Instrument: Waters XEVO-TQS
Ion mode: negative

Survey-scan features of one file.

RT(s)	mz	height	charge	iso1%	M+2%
47	297.226	1.4e6	-	-	-
47	208.284	9.4e5	-	-	-
49	283.843	1.9e6	-	-	-
49	311.504	1.5e6	-	-	-
49	207.580	9.6e5	-	-	-
51	236.844	1.4e6	-	-	-
53	194.581	2.0e6	-	-	-
53	339.293	1.4e6	-	-	-
53	296.841	1.3e6	-	-	-
53	339.165	1.1e6	-	-	-
55	94.489	1.2e6	-	-	-
55	113.381	1.1e6	-	-	-
55	228.775	1.0e6	-	-	-
55	191.059	8.5e5	-	-	-
57	239.149	1.3e6	-	-	-
57	208.348	1.1e6	-	-	-
57	338.781	9.8e5	-	-	-
57	339.485	9.7e5	-	-	-
57	169.094	8.5e5	-	-	-
59	297.354	1.6e6	-	-	-
59	283.907	1.4e6	-	-	-
59	163.011	1.3e6	-	-	-
59	162.755	1.2e6	-	-	-
59	295.689	1.2e6	-	-	-
59	238.573	1.0e6	-	-	-
59	218.978	9.0e5	-	-	-
61	112.997	5.6e6	-	-	-
61	112.740	4.7e6	-	-	-
61	239.021	1.4e6	-	-	-
61	124.204	1.2e6	-	-	-
61	229.096	1.1e6	-	-	-
61	183.823	8.9e5	-	-	-
61	207.644	8.9e5	-	-	-
63	229.160	1.7e6	-	-	-
63	284.163	1.7e6	-	-	-
63	239.213	1.1e6	-	-	-
63	96.794	9.9e5	-	-	-
63	61.122	9.8e5	-	-	-
63	61.186	9.4e5	-	-	-
63	325.591	9.1e5	-	-	-
65	238.893	1.8e6	-	-	-
65	228.711	1.6e6	-	-	-
65	296.649	1.2e6	-	-	-
65	118.952	8.2e5	-	-	-
65	60.610	6.5e5	-	-	-
67	113.061	5.6e6	-	-	-
67	238.637	1.4e6	-	-	-
67	228.967	1.4e6	-	-	-
67	119.144	8.8e5	-	-	-
69	188.754	3.1e6	-	-	-
69	188.818	3.1e6	-	-	-
69	194.645	2.3e6	-	-	-
69	188.433	1.8e6	-	-	-
69	338.845	1.3e6	-	-	-
69	60.738	1.1e6	-	-	-
69	96.602	1.0e6	-	-	-
69	256.566	9.3e5	-	-	-
69	60.674	7.5e5	-	-	-
71	113.125	5.7e6	-	-	-
71	113.189	5.6e6	-	-	-
71	112.868	4.6e6	-	-	-
71	325.015	3.4e6	-	-	-
71	188.882	3.2e6	-	-	-
71	197.014	1.4e6	-	-	-
71	119.080	1.2e6	-	-	-
71	284.548	1.1e6	-	-	-
73	112.612	4.7e6	-	-	-
73	189.138	2.7e6	-	-	-
73	188.626	2.6e6	-	-	-
73	188.497	2.2e6	-	-	-
73	255.669	2.1e6	-	-	-
73	207.836	1.9e6	-	-	-
73	255.861	1.3e6	-	-	-
75	112.484	2.9e6	-	-	-
75	188.690	2.4e6	-	-	-
75	238.701	1.4e6	-	-	-
75	297.290	1.2e6	-	-	-
75	133.041	1.2e6	-	-	-
75	194.517	1.2e6	-	-	-
75	177.163	8.8e5	-	-	-
77	182.734	8.3e6	-	-	-
77	182.670	7.8e6	-	-	-
77	182.606	7.8e6	-	-	-
77	112.548	3.5e6	-	-	-
77	189.010	2.8e6	-	-	-
77	227.623	2.7e6	-	-	-
77	238.765	1.8e6	-	-	-
77	162.627	1.8e6	-	-	-
77	189.394	1.2e6	-	-	-
80	182.926	1.1e7	-	-	-
80	182.862	1.0e7	-	-	-
80	182.990	9.7e6	-	-	-
80	183.054	8.8e6	-	-	-
80	112.932	7.0e6	-	-	-
80	182.542	6.8e6	-	-	-
80	113.253	5.1e6	-	-	-
80	112.676	5.0e6	-	-	-
80	227.943	4.0e6	-	-	-
80	113.317	3.2e6	-	-	-
80	227.815	2.9e6	-	-	-
80	188.946	2.9e6	-	-	-
80	228.263	2.7e6	-	-	-
80	208.220	1.8e6	-	-	-
82	227.879	4.2e6	-	-	-
82	182.414	3.6e6	-	-	-
82	228.071	3.4e6	-	-	-
82	227.751	2.8e6	-	-	-
82	189.074	2.5e6	-	-	-
82	227.559	2.4e6	-	-	-
82	227.495	2.4e6	-	-	-
82	147.706	1.5e6	-	-	-
82	178.956	1.4e6	-	-	-
82	162.499	1.3e6	-	-	-
82	238.829	1.3e6	-	-	-
82	297.034	1.3e6	-	-	-
82	162.819	1.2e6	-	-	-
82	296.073	1.2e6	-	-	-
82	297.546	9.7e5	-	-	-
84	112.804	5.1e6	-	-	-
84	228.007	4.5e6	-	-	-
84	228.135	3.7e6	-	-	-
84	208.028	2.1e6	-	-	-
84	296.777	1.6e6	-	-	-
84	227.431	1.5e6	-	-	-
84	228.391	1.1e6	-	-	-
84	302.860	1.0e6	-	-	-
84	304.653	8.6e5	-	-	-
86	183.118	1.0e7	-	-	-
86	228.199	3.2e6	-	-	-
86	189.202	2.7e6	-	-	-
86	112.420	1.8e6	-	-	-
86	228.327	1.8e6	-	-	-
86	96.602	1.7e6	-	-	-
86	311.440	1.5e6	-	-	-
86	61.058	1.4e6	-	-	-
86	132.785	1.2e6	-	-	-
86	233.002	1.1e6	-	-	-
86	130.992	1.0e6	-	-	-
86	183.503	9.8e5	-	-	-
86	132.977	8.7e5	-	-	-
88	183.246	7.4e6	-	-	-
88	183.375	3.4e6	-	-	-
88	125.933	2.7e6	-	-	-
88	189.266	2.4e6	-	-	-
88	284.227	1.9e6	-	-	-
88	284.035	1.7e6	-	-	-
88	148.154	1.5e6	-	-	-
88	256.310	1.2e6	-	-	-
88	147.578	9.0e5	-	-	-
90	182.478	6.1e6	-	-	-
90	183.439	2.1e6	-	-	-
90	228.903	1.9e6	-	-	-
90	283.779	1.7e6	-	-	-
90	229.032	1.7e6	-	-	-
90	256.053	1.6e6	-	-	-
90	196.758	1.6e6	-	-	-
90	189.330	1.6e6	-	-	-
90	256.117	1.4e6	-	-	-
90	96.730	1.2e6	-	-	-
90	207.580	1.0e6	-	-	-
90	205.851	8.1e5	-	-	-
92	183.311	5.7e6	-	-	-
92	179.020	2.4e6	-	-	-
92	195.157	1.9e6	-	-	-
92	163.075	1.8e6	-	-	-
92	256.438	1.8e6	-	-	-
92	113.381	1.2e6	-	-	-
92	216.865	1.2e6	-	-	-
92	216.993	1.1e6	-	-	-
92	325.591	9.8e5	-	-	-
94	255.733	2.1e6	-	-	-
94	125.548	2.0e6	-	-	-
94	125.612	1.6e6	-	-	-
94	296.009	1.6e6	-	-	-
94	207.644	1.4e6	-	-	-
94	196.886	1.3e6	-	-	-
94	339.037	9.8e5	-	-	-
94	180.493	8.3e5	-	-	-
96	182.798	9.6e6	-	-	-
96	183.182	7.7e6	-	-	-
96	95.257	1.4e6	-	-	-
96	135.090	1.3e6	-	-	-
96	60.802	1.2e6	-	-	-
96	256.374	9.5e5	-	-	-
98	212.831	1.4e7	-	-	-
98	228.775	1.8e6	-	-	-
98	254.645	1.4e6	-	-	-
98	205.467	1.0e6	-	-	-
100	212.767	1.3e7	-	-	-
100	213.087	1.2e7	-	-	-
100	212.575	1.2e7	-	-	-
100	169.735	3.0e6	-	-	-
100	169.671	2.5e6	-	-	-
100	194.709	1.8e6	-	-	-
100	284.548	1.6e6	-	-	-
100	208.284	1.4e6	-	-	-
100	215.264	1.3e6	-	-	-
100	197.142	1.3e6	-	-	-
100	147.962	1.2e6	-	-	-
100	297.226	1.1e6	-	-	-
